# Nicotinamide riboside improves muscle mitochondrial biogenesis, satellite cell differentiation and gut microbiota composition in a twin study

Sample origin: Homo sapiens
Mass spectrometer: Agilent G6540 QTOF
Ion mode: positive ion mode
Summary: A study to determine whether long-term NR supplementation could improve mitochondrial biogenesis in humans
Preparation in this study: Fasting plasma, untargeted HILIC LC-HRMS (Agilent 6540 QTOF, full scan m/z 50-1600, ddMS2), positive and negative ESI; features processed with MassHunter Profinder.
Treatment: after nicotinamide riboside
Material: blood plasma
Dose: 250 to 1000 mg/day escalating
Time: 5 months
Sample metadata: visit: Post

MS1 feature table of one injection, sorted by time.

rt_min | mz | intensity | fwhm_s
7.34 | 226.181 | 4.7e2 | 7
7.34 | 316.319 | 4.0e2 | 6
7.34 | 367.989 | 4.0e2 | 6
7.35 | 115.087 | 2.3e3 | 4
7.35 | 556.439 | 5.6e2 | 5
7.35 | 497.424 | 4.7e2 | 16
7.35 | 363.308 | 4.0e2 | 4
7.36 | 272.234 | 5.5e2 | 13
7.37 | 380.337 | 8.2e2 | 13
7.37 | 395.357 | 5.8e2 | 21
7.37 | 325.200 | 4.9e2 | 9
7.37 | 235.000 | 4.1e2 | 12
7.38 | 244.191 | 8.9e2 | 15
7.39 | 288.229 | 5.8e2 | 7
7.39 | 571.459 | 4.8e2 | 25
7.40 | 223.988 | 6.1e2 | 7
7.40 | 242.221 | 4.2e2 | 6
7.41 | 212.144 | 6.8e2 | 21
7.41 | 398.375 | 3.9e2 | 12
7.43 | 708.512 | 5.6e2 | 11
7.43 | 409.372 | 3.9e2 | 8
7.43 | 133.076 | 3.8e2 | 7
7.45 | 90.935 | 3.9e2 | 11
7.45 | 234.999 | 3.8e2 | 6
7.46 | 167.013 | 8.0e2 | 5
7.46 | 364.340 | 6.3e2 | 15
7.48 | 394.166 | 8.5e2 | 13
7.48 | 149.023 | 8.4e2 | 6
7.48 | 378.321 | 6.4e2 | 7
7.48 | 584.473 | 5.3e2 | 21
7.48 | 628.497 | 3.9e2 | 21
7.48 | 285.296 | 3.9e2 | 5
7.49 | 244.193 | 1.1e3 | 7
7.49 | 123.055 | 5.9e2 | 6
7.49 | 437.345 | 3.9e2 | 14
7.50 | 105.954 | 1.4e3 | 13
7.50 | 64.016 | 1.1e3 | 12
7.50 | 368.999 | 4.9e2 | 6
7.51 | 229.197 | 7.0e2 | 6
7.51 | 333.301 | 3.8e2 | 10
7.52 | 527.436 | 5.8e2 | 21
7.52 | 571.463 | 4.3e2 | 17
7.53 | 279.157 | 4.7e2 | 4
7.54 | 357.009 | 1.7e3 | 3
7.54 | 376.995 | 9.4e2 | 2
7.54 | 157.170 | 5.8e2 | 7
7.54 | 239.149 | 5.2e2 | 8
7.54 | 409.371 | 5.0e2 | 5
7.54 | 675.674 | 4.6e2 | 29
7.54 | 428.340 | 4.5e2 | 7
7.55 | 390.985 | 5.5e2 | 2
7.56 | 143.117 | 7.7e2 | 12
7.57 | 350.327 | 8.4e2 | 9
7.57 | 227.174 | 7.6e2 | 18
7.57 | 279.161 | 5.2e2 | 15
7.58 | 239.016 | 1.2e3 | 6
7.58 | 141.006 | 4.9e2 | 2
7.58 | 395.360 | 4.1e2 | 5
7.59 | 153.033 | 1.4e3 | 6
7.59 | 223.989 | 1.1e3 | 3
7.59 | 265.016 | 7.3e2 | 4
7.59 | 103.050 | 5.4e2 | 13
7.59 | 182.962 | 5.4e2 | 4
7.59 | 513.418 | 5.4e2 | 10
7.61 | 152.037 | 1.8e3 | 4
7.61 | 240.018 | 8.8e2 | 4
7.61 | 111.010 | 6.3e2 | 5
7.61 | 311.971 | 5.2e2 | 3
7.61 | 437.344 | 3.9e2 | 2
7.62 | 350.015 | 1.6e3 | 4
7.62 | 197.990 | 6.9e2 | 5
7.62 | 307.004 | 6.2e2 | 5
7.63 | 377.326 | 3.8e2 | 15
7.64 | 408.364 | 7.3e2 | 5
7.64 | 157.134 | 4.0e2 | 5
7.66 | 336.321 | 6.8e2 | 15
7.66 | 123.087 | 6.3e2 | 4
7.66 | 243.288 | 5.1e2 | 15
7.66 | 311.314 | 3.9e2 | 23
7.66 | 178.122 | 3.8e2 | 7
7.67 | 428.336 | 5.3e2 | 13
7.67 | 340.350 | 4.5e2 | 21
7.68 | 353.012 | 1.1e3 | 2
7.68 | 145.985 | 8.6e2 | 6
7.68 | 316.321 | 5.5e2 | 20
7.68 | 184.984 | 3.8e2 | 3
7.69 | 697.025 | 1.7e3 | 2
7.69 | 370.998 | 1.5e3 | 4
7.69 | 719.008 | 9.1e2 | 2
7.69 | 721.003 | 7.7e2 | 2
7.69 | 193.143 | 7.5e2 | 8
7.69 | 226.180 | 7.1e2 | 13
7.69 | 322.284 | 5.4e2 | 7
7.69 | 355.010 | 4.1e2 | 6
7.70 | 372.992 | 7.9e2 | 4
7.70 | 266.223 | 5.2e2 | 19
7.70 | 157.060 | 4.3e2 | 4
7.70 | 111.055 | 3.9e2 | 8
7.70 | 272.234 | 3.8e2 | 5
7.71 | 380.340 | 6.8e2 | 4
